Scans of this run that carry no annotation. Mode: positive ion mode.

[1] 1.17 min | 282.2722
123.106;20%
135.138;25%
149.114;19%
163.126;17%
226.035;17%
245.177;16%
247.227;94%
248.194;18%
263.126;23%
265.218;100%

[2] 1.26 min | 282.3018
111.068;16%
135.105;17%
149.122;23%
163.128;22%
205.087;16%
226.098;22%
247.188;100%
264.207;17%
265.242;85%
266.174;14%

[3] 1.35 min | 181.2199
109.049;3%
116.990;2%
120.976;6%
135.124;5%
136.983;6%
139.058;100%
158.834;2%
160.924;6%
163.079;38%
163.959;2%

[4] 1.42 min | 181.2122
107.116;7%
109.104;8%
110.928;3%
117.100;3%
122.836;9%
137.071;3%
139.079;100%
139.896;3%
151.024;17%
163.058;45%

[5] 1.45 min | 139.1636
129.116;100%

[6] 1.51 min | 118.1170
107.897;100%

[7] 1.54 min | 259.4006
103.132;57%
136.109;48%
173.994;100%
181.022;41%
230.094;60%
235.804;50%
239.197;40%
239.994;56%
241.844;45%
257.134;36%

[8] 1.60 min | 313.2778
109.137;94%
123.154;95%
183.084;62%
187.048;100%
209.141;49%
257.170;77%
269.952;58%
294.991;78%
295.178;65%
297.143;62%

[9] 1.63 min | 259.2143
144.022;22%
173.979;100%
181.116;28%
200.257;24%
201.199;21%
230.055;30%
236.902;32%
239.142;45%
240.090;55%
241.115;23%

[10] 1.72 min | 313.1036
109.144;37%
114.146;91%
249.072;34%
257.142;57%
267.157;77%
268.064;35%
269.927;100%
271.003;39%
293.054;32%
295.070;47%

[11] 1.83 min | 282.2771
114.143;14%
135.179;17%
149.094;23%
163.171;18%
226.082;25%
245.212;14%
247.198;93%
263.182;35%
264.070;22%
265.263;100%

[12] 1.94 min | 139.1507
109.110;30%
118.859;15%
119.396;53%
121.021;100%

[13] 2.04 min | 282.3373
135.150;21%
137.146;16%
149.143;15%
163.108;23%
177.113;23%
226.060;23%
247.247;88%
263.151;27%
265.223;100%
266.321;17%

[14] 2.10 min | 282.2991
107.127;16%
111.085;13%
121.104;14%
135.142;20%
163.160;26%
226.104;19%
247.231;100%
263.139;14%
265.200;87%
266.200;16%

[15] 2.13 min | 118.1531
107.895;100%

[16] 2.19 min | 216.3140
104.130;100%
113.109;74%
141.999;6%
153.971;4%
154.903;2%
197.079;6%
198.068;14%
199.075;3%
200.901;4%

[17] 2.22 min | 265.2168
114.112;32%
131.113;33%
177.024;21%
205.085;22%
206.121;69%
223.178;37%
229.029;20%
235.063;25%
245.180;100%
247.122;70%

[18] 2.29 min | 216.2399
104.129;100%
113.099;60%
142.027;8%
154.985;3%
198.044;11%

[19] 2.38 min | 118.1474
107.984;100%

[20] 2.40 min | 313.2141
111.052;41%
151.040;27%
179.166;31%
180.209;28%
219.194;60%
257.200;49%
293.197;100%
294.102;67%
296.092;59%
297.062;64%

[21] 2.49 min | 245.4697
120.131;100%
173.200;28%
177.991;27%
193.053;58%
208.968;25%
215.097;67%
217.102;99%
226.081;40%
227.106;49%
228.158;35%

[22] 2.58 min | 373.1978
225.142;29%
228.086;13%
253.124;30%
265.139;42%
327.153;100%
328.195;17%
345.148;65%
346.162;15%
355.138;91%
356.177;12%

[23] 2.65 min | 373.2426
225.122;24%
228.109;16%
253.218;18%
265.106;40%
327.174;100%
328.170;15%
345.179;84%
346.132;14%
355.158;85%
356.102;22%

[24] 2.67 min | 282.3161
135.106;18%
149.149;25%
177.182;15%
191.176;19%
226.021;33%
245.205;22%
247.230;100%
248.163;16%
263.137;33%
265.225;99%

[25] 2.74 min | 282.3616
165.193;14%
177.099;15%
191.076;13%
226.093;17%
237.092;12%
245.230;13%
247.218;100%
248.223;20%
263.247;18%
265.209;80%

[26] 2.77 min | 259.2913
103.115;19%
107.004;22%
136.115;17%
155.098;20%
174.010;100%
213.159;26%
240.093;26%
241.009;100%
241.809;25%
242.045;51%

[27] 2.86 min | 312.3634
117.079;7%
145.083;64%
146.120;8%
175.047;3%
176.049;4%
177.039;100%
178.070;11%
188.027;55%
189.020;2%
295.018;3%

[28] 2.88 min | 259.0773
173.940;30%
211.004;8%
216.934;8%
221.122;12%
229.825;6%
235.773;10%
239.003;19%
240.053;16%
241.056;100%
241.867;12%

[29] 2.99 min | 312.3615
145.077;56%
146.070;7%
175.119;7%
177.048;100%
178.070;15%
187.036;6%
188.031;67%
189.073;6%
293.191;5%
295.053;4%

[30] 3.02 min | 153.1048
117.209;100%
133.066;56%
134.302;24%
135.167;100%

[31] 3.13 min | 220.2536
159.122;53%
161.048;77%
174.066;86%
175.006;70%
177.049;56%
195.913;53%
200.820;100%
201.054;45%
202.159;79%
204.928;30%

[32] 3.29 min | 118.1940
107.985;100%

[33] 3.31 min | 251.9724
164.021;28%
192.004;18%
205.898;17%
206.129;23%
215.040;22%
223.142;13%
225.023;13%
232.109;83%
233.115;100%
234.025;27%

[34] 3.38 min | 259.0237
165.147;23%
173.965;100%
203.029;29%
215.075;33%
220.834;19%
226.145;34%
239.066;57%
240.089;27%
240.281;45%
241.069;90%

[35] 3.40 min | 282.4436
135.137;29%
163.130;16%
165.111;16%
191.130;15%
218.969;14%
226.040;25%
245.193;16%
247.209;100%
263.111;40%
265.252;78%

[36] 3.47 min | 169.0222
126.042;100%
148.864;24%
149.076;84%
151.116;65%

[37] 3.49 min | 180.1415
112.131;44%
112.898;2%
138.990;2%
152.011;3%
160.121;29%
162.082;100%
163.018;38%
173.835;3%

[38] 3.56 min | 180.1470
112.139;40%
117.036;8%
138.161;18%
150.084;4%
160.040;34%
161.053;4%
162.091;100%
162.814;9%
163.059;12%
171.022;5%

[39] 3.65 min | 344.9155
169.061;24%
269.093;5%
313.053;100%
313.295;4%
314.070;16%
314.972;4%
325.121;13%
326.038;10%
327.121;36%
328.079;9%

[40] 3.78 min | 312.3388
117.130;6%
145.058;61%
146.072;6%
175.098;5%
177.043;100%
178.103;6%
181.086;9%
188.050;65%
189.022;3%
283.145;3%

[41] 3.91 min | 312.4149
117.117;3%
145.037;19%
176.026;2%
177.040;30%
178.066;4%
181.089;100%
188.039;16%
283.128;3%
293.026;4%
295.117;3%

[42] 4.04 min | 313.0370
145.086;8%
177.071;22%
181.095;100%
182.077;4%
188.058;6%
236.082;6%
239.010;6%
267.050;5%
294.053;6%
295.080;13%

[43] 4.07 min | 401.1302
302.126;13%
366.092;13%
371.076;48%
372.010;21%
381.092;41%
382.065;40%
382.251;12%
383.156;100%
384.193;26%
385.035;20%

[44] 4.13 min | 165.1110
109.105;21%
117.077;6%
121.080;3%
135.072;100%
135.987;12%
136.959;3%
137.173;6%
144.928;3%

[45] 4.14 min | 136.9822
107.146;67%
116.904;45%
117.928;100%

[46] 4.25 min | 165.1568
107.054;58%
108.897;46%
109.128;23%
116.843;39%
117.144;100%
118.022;34%
130.923;4%
135.145;36%
149.053;17%

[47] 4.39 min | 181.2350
107.064;2%
108.959;9%
135.087;14%
136.832;4%
137.105;38%
150.960;7%
161.053;3%
163.086;100%
164.115;3%

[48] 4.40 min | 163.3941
101.120;7%
107.119;100%
135.090;24%
145.176;4%

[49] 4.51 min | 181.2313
105.129;18%
107.101;23%
109.077;7%
119.053;8%
123.069;6%
135.124;35%
137.083;83%
151.088;15%
163.081;100%
164.063;5%

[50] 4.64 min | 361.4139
163.088;29%
181.078;50%
282.015;17%
299.049;13%
313.103;11%
325.108;12%
331.116;47%
342.111;22%
343.089;100%
344.095;15%

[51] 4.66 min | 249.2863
131.108;31%
142.999;21%
159.105;58%
187.063;100%
189.042;43%
204.098;16%
221.046;18%
229.082;18%
230.042;26%
231.087;70%

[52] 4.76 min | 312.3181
117.114;9%
143.039;14%
145.055;100%
162.042;15%
176.083;9%
177.040;68%
188.039;27%
192.073;13%
218.087;37%
295.055;11%

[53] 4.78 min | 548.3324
205.076;12%
249.073;9%
415.237;7%
503.256;88%
504.244;12%
513.157;14%
530.094;9%
530.803;7%
531.189;100%
532.230;17%

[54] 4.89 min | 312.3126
117.099;15%
143.032;19%
145.067;100%
146.126;11%
177.031;65%
188.026;19%
218.047;25%
293.050;40%
294.075;17%
295.045;14%

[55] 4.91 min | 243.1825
116.991;13%
165.030;12%
168.033;37%
172.045;10%
186.035;35%
207.241;12%
216.019;33%
223.061;100%
224.071;25%
224.999;11%

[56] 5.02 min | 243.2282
168.047;100%
169.051;12%
186.043;92%
187.142;4%
205.944;5%
208.005;2%
212.953;2%
223.049;48%
224.015;9%
225.063;5%

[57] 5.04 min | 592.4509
307.049;57%
414.053;24%
487.130;61%
492.222;52%
492.723;38%
547.253;48%
573.104;38%
574.065;62%
575.239;100%
576.124;23%

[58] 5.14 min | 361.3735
109.063;4%
137.086;8%
163.053;23%
181.074;100%
182.088;12%
313.071;25%
314.076;5%
325.156;5%
331.123;9%
343.104;13%

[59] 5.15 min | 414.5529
157.072;24%
343.247;51%
344.233;27%
355.049;44%
369.147;46%
396.171;66%
396.357;29%
397.835;29%
398.278;100%
399.315;48%

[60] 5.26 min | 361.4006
135.038;13%
163.072;93%
164.068;14%
181.053;84%
182.113;10%
313.119;27%
319.059;49%
331.121;11%
343.109;26%
344.081;100%

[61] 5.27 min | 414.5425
145.162;18%
271.128;33%
317.060;19%
321.047;24%
343.279;38%
360.146;23%
395.008;28%
396.218;100%
397.122;61%
398.098;79%

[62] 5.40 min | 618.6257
357.149;29%
455.150;21%
481.138;100%
482.154;21%
488.179;54%
489.034;21%
547.210;20%
599.108;18%
599.897;16%
601.037;15%

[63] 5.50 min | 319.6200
249.033;2%
261.047;2%
263.031;6%
272.052;9%
273.033;8%
277.022;2%
291.083;2%
301.035;100%
302.048;16%
304.015;13%

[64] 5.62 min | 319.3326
249.161;2%
263.038;8%
272.012;10%
273.033;10%
285.997;2%
300.159;3%
301.050;100%
302.059;10%
303.995;9%

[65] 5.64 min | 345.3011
135.090;3%
163.080;10%
164.082;3%
165.085;100%
166.047;10%
181.067;47%
182.066;3%
315.113;4%
327.145;18%
328.073;10%

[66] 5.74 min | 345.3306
137.125;6%
163.104;9%
165.095;100%
166.102;8%
181.080;61%
182.053;4%
315.113;34%
316.130;6%
327.100;17%
328.066;4%

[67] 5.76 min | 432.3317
211.081;13%
251.143;12%
356.310;10%
378.059;11%
394.250;21%
412.283;100%
413.210;36%
414.321;30%
415.155;24%
430.311;47%

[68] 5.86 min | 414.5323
126.123;52%
142.093;32%
159.137;29%
225.142;26%
251.185;31%
380.264;34%
382.249;100%
383.285;39%
396.241;82%
397.259;48%

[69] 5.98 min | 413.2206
133.069;5%
173.131;4%
249.099;3%
285.147;7%
341.226;6%
382.232;3%
394.287;14%
396.286;100%
396.742;4%
397.287;15%

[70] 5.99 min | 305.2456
263.048;100%
264.044;5%
287.024;2%

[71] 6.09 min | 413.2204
133.130;6%
157.133;7%
208.990;8%
225.165;7%
251.134;15%
269.193;7%
382.269;26%
394.272;10%
396.307;100%
397.166;14%

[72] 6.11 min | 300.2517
212.005;4%
240.072;8%
241.025;30%
242.063;11%
256.157;5%
257.064;7%
271.072;100%
272.065;27%
282.089;5%
284.981;4%

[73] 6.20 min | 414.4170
253.226;2%
382.334;3%
396.314;100%
397.280;34%
398.337;8%
412.280;33%

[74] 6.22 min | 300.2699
240.028;6%
241.060;22%
242.101;7%
255.992;12%
257.048;12%
271.042;100%
272.125;24%
281.041;16%
282.093;8%
283.019;16%

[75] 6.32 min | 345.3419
147.172;4%
163.050;7%
165.089;100%
166.063;5%
181.114;53%
253.199;5%
315.086;13%
316.121;3%
327.172;12%
328.109;4%

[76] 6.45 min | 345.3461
165.115;49%
181.031;16%
189.115;14%
191.059;11%
271.063;29%
299.182;10%
315.129;57%
316.117;13%
327.133;100%
328.120;14%

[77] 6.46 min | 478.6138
223.125;3%
380.296;100%
381.309;32%
382.306;4%
398.298;54%
399.343;16%
400.303;3%

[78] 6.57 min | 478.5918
380.307;100%
381.319;31%
382.280;8%
398.324;62%
399.325;14%
431.102;5%
433.096;6%
459.258;17%
460.173;12%
461.088;7%

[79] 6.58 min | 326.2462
198.098;100%
199.109;13%
258.098;13%
259.099;2%
270.082;25%
271.060;3%

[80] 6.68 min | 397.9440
142.119;22%
157.131;70%
159.138;33%
171.132;22%
253.208;65%
327.279;79%
380.290;30%
382.247;50%
383.249;51%
396.291;100%

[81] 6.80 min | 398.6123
147.106;29%
185.201;41%
206.147;33%
211.027;44%
211.195;44%
253.203;33%
313.366;26%
327.402;27%
382.197;58%
383.280;100%

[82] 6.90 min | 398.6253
126.166;45%
145.132;30%
157.083;78%
159.180;45%
253.147;68%
327.244;100%
380.294;31%
382.298;45%
383.290;35%
396.310;28%

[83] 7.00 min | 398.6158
126.139;47%
143.109;36%
157.092;62%
159.162;42%
171.074;38%
253.200;52%
327.290;100%
382.295;51%
383.288;39%
396.263;71%

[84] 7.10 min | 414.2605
126.121;4%
147.120;3%
157.110;7%
159.165;4%
197.097;4%
253.193;23%
271.214;13%
396.290;100%
397.290;28%
412.347;5%

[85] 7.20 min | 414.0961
150.114;96%
151.154;19%
204.146;64%
205.162;14%
253.171;9%
326.245;9%
382.268;70%
396.307;100%
397.301;25%
412.365;42%

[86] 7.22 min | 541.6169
396.334;33%
397.316;7%
442.299;2%
495.387;100%
496.373;39%
497.415;5%
529.524;2%

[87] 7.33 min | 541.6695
396.302;18%
397.303;6%
426.363;3%
494.356;3%
495.376;100%
496.404;34%
497.373;8%
523.150;4%
524.328;3%
525.369;3%

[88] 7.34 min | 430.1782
180.023;24%
271.146;18%
273.105;100%
274.089;12%
393.212;14%
395.299;27%
410.272;33%
411.232;50%
412.259;30%
413.268;52%

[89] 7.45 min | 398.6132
157.066;90%
183.031;59%
227.014;87%
253.184;55%
285.944;77%
327.232;51%
379.082;44%
381.225;66%
382.231;100%
383.252;65%

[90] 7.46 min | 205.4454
107.130;20%
111.138;2%
121.157;34%
123.135;23%
133.091;3%
135.153;54%
149.123;100%
163.158;42%
177.138;3%

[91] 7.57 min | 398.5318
157.076;50%
197.107;33%
253.182;29%
327.301;75%
379.264;26%
380.289;41%
381.235;100%
382.287;54%
383.330;30%
396.305;72%

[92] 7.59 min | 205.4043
109.115;29%
123.150;6%
133.122;6%
135.161;45%
144.054;21%
145.000;6%
147.119;8%
149.108;100%
163.127;25%
177.119;6%

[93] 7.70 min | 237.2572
118.057;76%
121.137;10%
133.122;14%
163.119;12%
175.178;25%
177.151;58%
181.094;45%
195.050;10%
201.154;49%
219.123;100%

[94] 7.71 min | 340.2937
130.059;20%
199.155;19%
211.106;100%
251.127;32%
295.141;18%
303.267;20%
310.134;22%
321.235;29%
322.146;40%
323.170;32%

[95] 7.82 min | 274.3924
102.131;12%
106.141;15%
153.151;7%
189.054;4%
215.134;6%
227.161;9%
231.123;4%
254.282;4%
255.111;20%
256.256;100%

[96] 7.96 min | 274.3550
144.070;19%
212.131;15%
215.118;8%
228.239;11%
230.220;13%
254.207;37%
255.227;55%
256.233;100%
257.143;14%
258.007;16%

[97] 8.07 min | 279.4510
121.126;9%
123.123;6%
133.109;9%
135.174;13%
147.136;15%
151.129;10%
161.149;9%
243.188;28%
261.177;100%
262.246;10%

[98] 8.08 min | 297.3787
109.132;3%
187.131;3%
207.188;4%
243.221;6%
261.195;12%
279.177;100%
280.177;11%

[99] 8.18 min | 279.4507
105.100;7%
109.131;8%
135.129;8%
147.136;8%
151.124;11%
161.153;15%
173.114;9%
243.187;22%
261.168;100%
262.195;16%

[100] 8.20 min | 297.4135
123.158;3%
153.053;2%
187.067;2%
223.126;3%
243.176;6%
261.197;15%
279.196;100%
280.248;16%

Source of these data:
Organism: Fungi
MS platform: amaZon X
Preparation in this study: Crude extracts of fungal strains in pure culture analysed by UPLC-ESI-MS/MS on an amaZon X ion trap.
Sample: setting: root endosphere isolate; material: crude extract of pure fungal culture; method: UPLC-ESI-MS/MS, amaZon X
Title: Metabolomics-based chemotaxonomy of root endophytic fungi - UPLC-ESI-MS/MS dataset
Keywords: Endophytes, Fungi
